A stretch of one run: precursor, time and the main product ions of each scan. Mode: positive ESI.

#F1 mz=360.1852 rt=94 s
m/z       rel_int
===================
162.985   0.06
163.043   0.07
163.077   1.00
163.939   0.05
164.084   0.17
176.050   0.06
224.089   0.06
277.142   0.08
282.225   0.07
285.036   0.09
285.078   0.08
301.246   0.10
339.139   0.05
343.146   0.09

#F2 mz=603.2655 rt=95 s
m/z       rel_int
===================
175.001   0.08
237.061   0.14
261.097   0.20
261.117   0.26
262.071   0.07
271.919   0.12
283.036   0.14
323.136   0.08
337.098   0.13
353.213   0.07
365.050   0.08
365.132   1.00
365.192   0.05
366.123   0.11
391.068   0.11
408.071   0.08
409.068   0.16
510.104   0.13
541.080   0.09
542.356   0.14
601.091   0.09
601.130   0.11

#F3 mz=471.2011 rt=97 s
m/z       rel_int
===================
99.046    0.09
105.036   0.06
223.092   0.06
232.128   0.06
233.076   0.27
234.081   0.05
261.111   1.00
262.070   0.11
262.110   0.38
263.090   0.09
300.065   0.04
337.093   0.06
454.236   0.05

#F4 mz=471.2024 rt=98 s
m/z       rel_int
===================
233.072   0.24
234.052   0.13
234.083   0.11
261.055   0.10
261.108   1.00
262.096   0.23
262.118   0.24
365.148   0.07
367.104   0.13
437.150   0.11
468.152   0.06
469.292   0.06

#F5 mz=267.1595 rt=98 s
m/z       rel_int
===================
97.066    0.21
105.036   0.20
139.114   0.12
151.154   0.19
167.113   0.18
181.037   0.13
209.082   0.10
229.075   0.12
243.017   0.10
248.240   0.09
263.069   0.12
267.159   1.00

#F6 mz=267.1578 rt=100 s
m/z       rel_int
===================
96.045    0.15
105.037   0.15
121.106   0.12
139.097   0.15
179.008   0.07
203.061   0.22
237.069   0.13
246.053   0.03
247.096   0.11
247.204   0.12
249.104   0.10
249.152   0.11
251.046   0.17
252.082   0.15
267.161   1.00

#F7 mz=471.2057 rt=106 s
m/z       rel_int
===================
192.982   0.06
233.081   0.56
234.102   0.05
235.103   0.12
258.156   0.05
259.076   0.06
261.011   0.09
261.065   0.17
261.112   1.00
264.115   0.05
282.992   0.06
337.109   0.09
426.210   0.11
427.070   0.12
431.131   0.05

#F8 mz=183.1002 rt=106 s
m/z       rel_int
===================
109.101   0.13
113.967   0.12
131.980   0.18
165.100   0.13
177.977   0.12
183.099   1.00

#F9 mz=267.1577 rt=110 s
m/z       rel_int
===================
111.084   0.88
124.142   0.32
135.118   1.00
175.129   0.91
203.105   0.64
245.051   0.88
249.148   0.34
257.963   0.84

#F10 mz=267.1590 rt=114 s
m/z       rel_int
===================
186.046   0.06
197.134   0.09
226.973   0.05
231.183   0.14
245.060   0.10
251.122   0.11
264.984   0.13
267.161   1.00

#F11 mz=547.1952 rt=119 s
m/z       rel_int
===================
233.077   0.13
337.104   1.00
338.109   0.29

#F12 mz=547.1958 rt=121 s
m/z       rel_int
===================
233.079   0.15
337.106   1.00
338.111   0.22

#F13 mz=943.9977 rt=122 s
m/z       rel_int
===================
393.012   0.08
397.900   0.07
441.983   0.07
505.133   0.05
562.083   0.04
605.276   0.05
647.035   0.06
660.116   0.05
663.359   0.06
676.948   0.05
678.992   0.04
786.351   0.02
902.039   0.09
928.313   0.03
936.633   0.04
940.887   0.06
943.994   1.00

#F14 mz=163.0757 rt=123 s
m/z       rel_int
===================
100.947   0.49
105.022   0.38
105.039   1.00
153.966   0.21

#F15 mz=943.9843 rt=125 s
m/z       rel_int
===================
255.012   0.04
327.017   0.03
391.057   0.03
395.872   0.04
424.484   0.06
429.903   0.02
432.975   0.03
504.221   0.04
513.064   0.02
519.128   0.03
525.066   0.03
623.246   0.04
631.064   0.04
647.058   0.03
665.360   0.02
677.973   0.04
678.987   0.03
725.241   0.02
757.167   0.02
902.039   0.02
902.955   0.03
943.987   1.00

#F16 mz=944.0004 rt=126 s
m/z       rel_int
===================
305.232   0.04
318.922   0.04
320.905   0.02
417.067   0.03
473.923   0.05
480.490   0.05
585.218   0.03
635.328   0.04
643.115   0.04
663.218   0.04
678.015   0.05
690.038   0.04
810.662   0.01
865.197   0.04
902.848   0.02
931.069   0.04
937.157   0.04
944.000   1.00

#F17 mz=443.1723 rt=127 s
m/z       rel_int
===================
163.036   0.06
163.077   0.06
179.063   0.06
191.897   0.05
225.067   0.05
233.034   0.05
233.080   1.00
234.056   0.09
234.077   0.12
235.083   0.04
399.059   0.05

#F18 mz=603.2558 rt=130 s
m/z       rel_int
===================
227.135   0.14
229.113   0.11
261.027   0.12
261.106   0.48
262.116   0.12
275.920   0.12
277.084   0.10
285.071   0.14
289.108   0.10
308.029   0.10
337.019   0.12
337.085   0.34
337.110   0.25
339.221   0.16
365.022   0.12
365.136   1.00
366.139   0.24
408.052   0.12
421.093   0.12
427.317   0.12
564.948   0.10
569.103   0.10

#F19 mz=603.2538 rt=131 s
m/z       rel_int
===================
181.009   0.09
261.026   0.05
261.109   0.25
262.118   0.07
264.117   0.06
288.132   0.05
291.149   0.06
321.193   0.05
337.105   0.10
339.122   0.08
339.233   0.10
365.134   1.00
366.068   0.07
366.148   0.21
367.111   0.07
368.108   0.08
391.091   0.07
397.119   0.07
401.092   0.06
408.054   0.11
409.048   0.06
601.318   0.08

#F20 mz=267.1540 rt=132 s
m/z       rel_int
===================
113.093   0.90
121.103   0.61
166.136   0.44
183.886   0.59
232.984   0.70
245.070   0.33
249.153   0.94
251.127   0.87
251.189   1.00

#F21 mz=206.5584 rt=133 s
m/z       rel_int
===================
95.086    0.23
105.037   1.00
163.030   0.21

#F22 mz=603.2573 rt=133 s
m/z       rel_int
===================
105.016   0.18
160.962   0.11
160.994   0.08
233.085   0.09
259.108   0.12
261.067   0.14
261.106   0.48
263.123   0.11
266.986   0.12
277.127   0.08
289.081   0.08
320.676   0.11
337.104   0.17
338.083   0.11
339.212   0.10
339.246   0.12
339.377   0.09
340.210   0.08
365.138   1.00
366.140   0.68
410.033   0.09
427.276   0.12

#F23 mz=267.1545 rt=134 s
m/z       rel_int
===================
135.084   0.14
177.124   0.13
179.003   0.22
203.150   0.16
247.248   0.11
261.069   0.18
265.207   0.07
267.156   1.00

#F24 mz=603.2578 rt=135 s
m/z       rel_int
===================
119.067   0.09
147.979   0.07
162.000   0.08
211.071   0.06
261.110   0.38
262.090   0.06
262.116   0.17
263.057   0.06
308.165   0.07
314.119   0.06
337.110   0.17
338.101   0.07
339.100   0.05
339.226   0.10
364.976   0.05
365.026   0.15
365.137   1.00
366.142   0.24
391.052   0.05
393.012   0.07
442.206   0.05
563.965   0.05

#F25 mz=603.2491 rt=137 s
m/z       rel_int
===================
161.983   0.05
201.997   0.09
228.171   0.05
261.117   0.34
262.105   0.09
289.110   0.07
335.157   0.09
336.912   0.09
337.085   0.13
365.133   1.00
366.134   0.13
371.079   0.05
409.049   0.06
445.242   0.11
554.122   0.05
565.265   0.06
570.208   0.07
601.123   0.04

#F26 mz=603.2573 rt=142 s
m/z       rel_int
===================
160.993   0.09
197.013   0.12
261.108   0.22
262.114   0.06
267.057   0.06
300.899   0.06
335.150   0.05
337.032   0.06
337.086   0.08
337.202   0.06
339.182   0.06
357.240   0.07
365.037   0.08
365.095   0.37
365.134   1.00
366.094   0.08
366.128   0.18
371.065   0.05
409.056   0.07
431.085   0.06
433.910   0.07
469.131   0.06

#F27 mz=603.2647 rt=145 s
m/z       rel_int
===================
162.982   0.10
211.058   0.10
213.041   0.06
215.012   0.12
220.932   0.08
223.092   0.06
232.109   0.08
243.094   0.10
261.113   0.33
289.105   0.06
290.127   0.12
295.202   0.10
313.104   0.06
327.152   0.09
337.113   0.11
365.009   0.06
365.134   1.00
366.136   0.31
367.136   0.07
373.056   0.06
409.058   0.14
550.097   0.06

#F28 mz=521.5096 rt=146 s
m/z       rel_int
===================
105.032   0.18
164.037   0.25
168.965   0.17
209.123   0.18
215.007   0.17
233.087   0.27
270.008   0.15
281.128   0.25
308.970   0.18
313.213   0.15
317.210   0.15
317.938   0.14
319.934   0.19
321.926   0.15
323.130   0.19
331.015   0.14
337.103   1.00
339.223   0.18
365.140   0.24
428.072   0.19
433.922   0.15
519.276   0.20

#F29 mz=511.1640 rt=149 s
m/z       rel_int
===================
106.038   0.17
160.985   0.24
179.999   0.27
183.035   0.27
194.937   0.22
198.110   0.22
232.007   0.20
233.057   0.73
233.086   1.00
234.040   0.17
273.058   0.16
301.028   0.12
301.080   0.23
302.004   0.22
337.073   0.21
337.111   0.19
340.119   0.22
365.074   0.12
365.129   0.12
387.178   0.22
467.212   0.25
509.314   0.15

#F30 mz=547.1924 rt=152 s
m/z       rel_int
===================
233.082   0.12
337.020   0.04
337.105   1.00
338.110   0.23

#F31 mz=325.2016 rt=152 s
m/z       rel_int
===================
151.072   0.40
163.148   0.37
167.134   0.52
173.990   0.53
197.007   0.68
205.191   0.73
265.250   1.00
267.041   0.54
267.178   0.52
283.260   0.39
285.291   0.53
286.281   0.58
313.097   0.41

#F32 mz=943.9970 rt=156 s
m/z       rel_int
===================
159.089   0.09
175.042   0.16
268.030   0.09
336.995   0.07
357.209   0.14
357.234   0.16
375.935   0.11
424.475   0.13
431.909   0.12
499.038   0.07
519.175   0.07
565.863   0.09
601.022   0.10
607.276   0.11
609.307   0.13
659.275   0.18
664.114   0.08
665.236   0.11
735.434   0.08
761.067   0.10
831.282   0.09
944.010   1.00

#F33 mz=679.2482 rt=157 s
m/z       rel_int
===================
337.104   0.50
338.109   0.12
365.135   1.00
366.138   0.17
367.150   0.05

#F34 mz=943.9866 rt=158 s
m/z       rel_int
===================
194.975   0.05
250.047   0.06
268.004   0.04
318.880   0.06
337.107   0.06
357.002   0.08
466.125   0.09
511.120   0.04
573.994   0.06
575.002   0.05
621.244   0.05
635.308   0.05
663.319   0.08
663.347   0.10
678.913   0.04
722.258   0.05
737.184   0.03
811.005   0.06
873.221   0.05
925.318   0.05
940.929   0.05
943.994   1.00

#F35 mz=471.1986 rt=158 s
m/z       rel_int
===================
233.081   0.46
234.059   0.09
234.079   0.09
235.074   0.15
236.816   0.11
261.010   0.06
261.054   0.11
261.113   1.00
262.117   0.36
263.155   0.06
267.125   0.09
330.855   0.06
399.081   0.13
414.879   0.04
422.105   0.11
440.439   0.04
446.077   0.08
463.246   0.07

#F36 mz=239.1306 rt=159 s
m/z       rel_int
===================
85.054    0.11
99.039    0.12
105.033   0.30
111.044   0.14
147.005   0.10
163.022   0.20
163.078   1.00
164.016   0.12
164.074   0.10
200.958   0.15
233.079   0.08
235.071   0.05
239.128   0.24

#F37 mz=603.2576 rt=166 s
m/z       rel_int
===================
127.105   0.06
197.014   0.07
215.012   0.08
233.084   0.12
241.085   0.06
261.090   0.15
261.111   0.16
261.136   0.10
262.106   0.07
281.079   0.05
285.024   0.10
291.142   0.06
337.075   0.06
337.110   0.19
341.156   0.06
365.089   0.29
365.137   1.00
366.132   0.19
367.085   0.05
395.058   0.07
536.827   0.06
565.133   0.05

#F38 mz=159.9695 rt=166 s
m/z       rel_int
===================
101.059   0.53
129.052   1.00
129.118   0.04
138.501   0.23

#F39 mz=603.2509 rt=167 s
m/z       rel_int
===================
197.018   0.07
227.163   0.07
233.079   0.12
243.080   0.07
245.121   0.07
261.050   0.07
261.108   0.29
262.113   0.17
265.100   0.06
285.057   0.09
288.157   0.08
291.098   0.07
301.135   0.07
337.103   0.22
357.192   0.08
363.253   0.08
365.038   0.14
365.136   1.00
366.098   0.15
366.143   0.49
408.046   0.07
409.063   0.17

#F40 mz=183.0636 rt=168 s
m/z       rel_int
===================
97.972    0.04
126.067   0.02
141.952   0.02
141.966   0.03
159.946   0.05
159.970   0.13
165.089   0.03
165.102   0.04
167.105   0.03
177.971   0.02
183.063   1.00

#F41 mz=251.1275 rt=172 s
m/z       rel_int
===================
117.088   0.31
191.174   0.10
222.021   0.15
241.012   0.17
247.043   0.13
247.124   0.22
251.127   1.00

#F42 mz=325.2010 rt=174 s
m/z       rel_int
===================
85.103    0.32
115.081   0.22
149.048   0.14
151.145   0.14
177.155   0.27
179.008   0.17
195.171   0.17
197.173   0.18
215.026   0.16
225.067   0.16
235.170   0.20
247.232   0.15
265.227   0.12
267.074   0.19
277.858   0.18
283.270   0.12
285.259   0.19
293.168   0.20
303.037   0.13
308.260   0.14
323.227   0.11
325.201   1.00

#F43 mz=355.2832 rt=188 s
m/z       rel_int
===================
127.149   0.28
163.074   0.16
169.054   0.20
185.117   0.17
215.050   0.19
216.029   0.15
222.051   0.20
230.984   0.22
234.074   0.22
235.825   0.07
244.926   0.19
300.089   0.19
303.178   0.24
313.174   0.12
315.119   0.13
332.222   0.13
347.035   0.22
351.147   0.17
355.280   1.00

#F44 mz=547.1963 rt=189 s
m/z       rel_int
===================
233.078   0.18
337.105   1.00
338.109   0.25

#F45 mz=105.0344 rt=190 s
m/z       rel_int
===================
104.336   0.05
105.011   0.11
105.032   1.00
105.456   0.02

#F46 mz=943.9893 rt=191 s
m/z       rel_int
===================
230.222   0.04
233.072   0.07
292.918   0.05
337.055   0.04
337.117   0.06
338.206   0.03
369.039   0.06
374.918   0.05
395.255   0.06
446.197   0.05
512.851   0.04
532.174   0.06
569.197   0.04
629.102   0.05
692.021   0.06
704.137   0.06
735.220   0.04
789.993   0.06
909.149   0.03
910.221   0.05
941.450   0.05
943.989   1.00

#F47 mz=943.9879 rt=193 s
m/z       rel_int
===================
328.221   0.06
337.106   0.30
340.216   0.08
344.962   0.07
361.124   0.02
373.012   0.10
400.988   0.05
407.065   0.06
533.309   0.08
535.179   0.09
628.758   0.03
631.097   0.07
635.939   0.04
705.129   0.06
715.141   0.07
722.889   0.06
725.069   0.04
891.407   0.09
928.433   0.03
932.341   0.04
943.985   1.00

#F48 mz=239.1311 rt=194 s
m/z       rel_int
===================
95.064    0.10
95.084    0.12
105.012   0.09
105.029   0.21
117.095   0.13
119.082   0.12
123.043   0.08
163.076   1.00
164.085   0.14
178.901   0.09
181.039   0.06
181.073   0.09
213.270   0.11
233.053   0.11
239.130   0.20

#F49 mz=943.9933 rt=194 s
m/z       rel_int
===================
252.990   0.04
285.079   0.06
337.047   0.03
337.113   0.04
365.074   0.04
365.199   0.07
407.063   0.03
490.548   0.08
499.041   0.08
545.938   0.11
608.144   0.04
651.242   0.04
657.981   0.02
664.288   0.03
677.969   0.05
701.538   0.04
733.033   0.02
846.577   0.10
870.897   0.03
928.598   0.05
942.027   0.04
944.000   1.00

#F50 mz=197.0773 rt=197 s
m/z       rel_int
===================
97.993    0.07
105.034   0.24
154.127   0.04
160.986   0.05
176.010   0.12
179.005   0.06
179.076   0.08
197.076   1.00

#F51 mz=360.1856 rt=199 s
m/z       rel_int
===================
105.035   0.24
109.088   0.12
163.075   1.00
164.052   0.07
164.077   0.18
165.091   0.11
185.114   0.29
197.086   0.08
233.072   0.10
257.073   0.07
335.125   0.08
339.220   0.08
344.159   0.07
358.295   0.08
358.380   0.04

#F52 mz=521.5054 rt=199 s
m/z       rel_int
===================
149.064   0.28
150.062   0.15
167.937   0.23
179.003   0.18
225.118   0.17
227.910   0.16
229.924   0.16
233.077   0.18
263.004   0.17
320.921   0.15
321.205   0.16
331.058   0.16
337.099   1.00
338.105   0.28
451.951   0.16
453.923   0.17
475.110   0.16
480.499   0.18
487.267   0.21
498.500   0.16
502.023   0.20
508.042   0.22

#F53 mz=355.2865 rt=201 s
m/z       rel_int
===================
164.080   0.75
181.074   0.75
183.106   0.67
196.966   0.31
231.014   0.44
235.004   0.85
261.114   0.68
283.028   0.94
284.029   0.38
303.188   0.63
311.054   0.53
331.700   0.15
332.213   1.00
351.876   0.24
353.089   0.74

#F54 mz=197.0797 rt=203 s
m/z       rel_int
===================
105.017   0.05
105.031   0.10
177.047   0.05
178.999   0.05
179.111   0.06
181.109   0.07
197.079   1.00

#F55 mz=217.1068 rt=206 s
m/z       rel_int
===================
105.036   1.00
160.993   0.14
191.106   0.17
197.014   0.32
212.202   0.12
215.022   0.50
217.109   0.65

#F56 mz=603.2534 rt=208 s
m/z       rel_int
===================
247.934   0.06
259.095   0.06
261.111   0.44
281.026   0.05
291.176   0.05
293.039   0.06
303.031   0.07
303.286   0.05
337.116   0.16
339.225   0.07
341.231   0.06
357.254   0.07
365.075   0.05
365.139   1.00
366.114   0.10
366.142   0.21
408.054   0.05
409.065   0.06
424.165   0.09
445.064   0.06
471.098   0.04
545.921   0.05

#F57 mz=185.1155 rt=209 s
m/z       rel_int
===================
79.023    0.03
95.013    0.04
96.016    0.01
97.097    0.11
99.043    0.03
101.060   0.03
127.095   0.03
139.076   0.03
145.110   0.05
145.924   0.05
161.043   0.06
161.983   0.06
162.086   0.05
163.119   0.24
164.101   0.11
167.070   0.03
169.090   0.04
171.050   0.03
181.130   0.05
182.138   0.06
185.112   1.00

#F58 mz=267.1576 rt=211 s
m/z       rel_int
===================
95.083    0.13
135.120   0.12
149.071   0.07
168.076   0.04
172.996   0.13
174.995   0.10
179.020   0.09
197.006   0.07
215.008   0.11
234.185   0.11
249.108   0.09
249.130   0.09
265.252   0.16
267.154   1.00

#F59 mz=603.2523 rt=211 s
m/z       rel_int
===================
215.036   0.06
247.923   0.08
261.105   0.40
287.017   0.09
287.130   0.07
293.145   0.10
326.214   0.08
337.107   0.35
338.029   0.10
364.961   0.08
365.008   0.06
365.137   1.00
366.140   0.30
408.048   0.08
409.031   0.06
410.083   0.06
427.029   0.11
434.087   0.06
464.979   0.06
471.149   0.06
502.970   0.10
601.111   0.07

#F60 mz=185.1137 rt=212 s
m/z       rel_int
===================
107.048   0.04
122.096   0.03
145.106   0.06
146.063   0.02
161.094   0.04
162.080   0.02
163.087   0.04
163.116   0.48
164.133   0.03
166.097   0.04
167.115   0.06
169.084   0.03
177.987   0.02
179.988   0.03
181.096   0.04
181.127   0.14
185.116   1.00

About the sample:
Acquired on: maXis
Study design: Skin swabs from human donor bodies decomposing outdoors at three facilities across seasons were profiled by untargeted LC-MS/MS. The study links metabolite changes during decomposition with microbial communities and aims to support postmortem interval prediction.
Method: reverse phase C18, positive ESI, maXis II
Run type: blank
Data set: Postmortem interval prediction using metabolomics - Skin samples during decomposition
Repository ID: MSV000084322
